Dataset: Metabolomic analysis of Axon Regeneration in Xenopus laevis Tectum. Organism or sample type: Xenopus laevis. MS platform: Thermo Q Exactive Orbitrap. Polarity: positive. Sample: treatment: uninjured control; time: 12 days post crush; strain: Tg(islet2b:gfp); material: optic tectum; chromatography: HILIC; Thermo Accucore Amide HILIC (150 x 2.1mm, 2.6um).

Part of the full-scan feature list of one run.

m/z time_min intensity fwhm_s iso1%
352.1814 13.20 3.2e5 7 -
300.3252 13.20 3.0e5 7 -
313.1976 13.20 2.9e5 7 -
333.3334 13.20 2.9e5 6 13
279.0925 13.20 2.5e5 10 -
88.1124 13.20 2.3e5 4 -
263.0882 13.20 2.1e5 7 20
155.1441 13.20 1.9e5 7 -
144.9818 13.20 1.8e5 6 -
353.1443 13.20 1.8e5 7 28
346.3094 13.20 1.7e5 7 -
296.2940 13.20 1.4e5 7 23
365.1562 13.20 1.3e5 7 15
305.3023 13.20 1.3e5 7 10
330.3145 13.20 1.1e5 7 26
277.1133 13.20 1.1e5 7 24
321.1301 13.20 9.6e4 7 14
215.1248 13.20 9.3e4 9 10
146.9800 13.20 9.3e4 6 -
497.2344 13.20 9.0e4 7 24
437.2345 13.20 8.9e4 7 19
308.2422 13.20 8.8e4 7 16
286.3370 13.20 8.1e4 7 -
361.3646 13.20 7.7e4 7 14
312.2887 13.20 7.5e4 7 -
337.1454 13.20 7.4e4 7 17
597.3382 13.20 7.3e4 7 32
344.2269 13.20 7.2e4 7 16
388.2529 13.20 6.7e4 7 -
532.3829 13.20 6.5e4 7 32
182.1899 13.20 6.5e4 7 -
576.4089 13.20 6.4e4 7 -
581.3644 13.20 6.2e4 7 -
296.2423 13.20 6.1e4 10 -
302.2834 13.20 6.0e4 7 -
553.3121 13.20 5.9e4 7 32
585.2867 13.20 5.1e4 5 27
270.2784 13.20 5.1e4 7 -
240.1798 13.20 5.0e4 10 -
664.4611 13.20 4.9e4 7 39
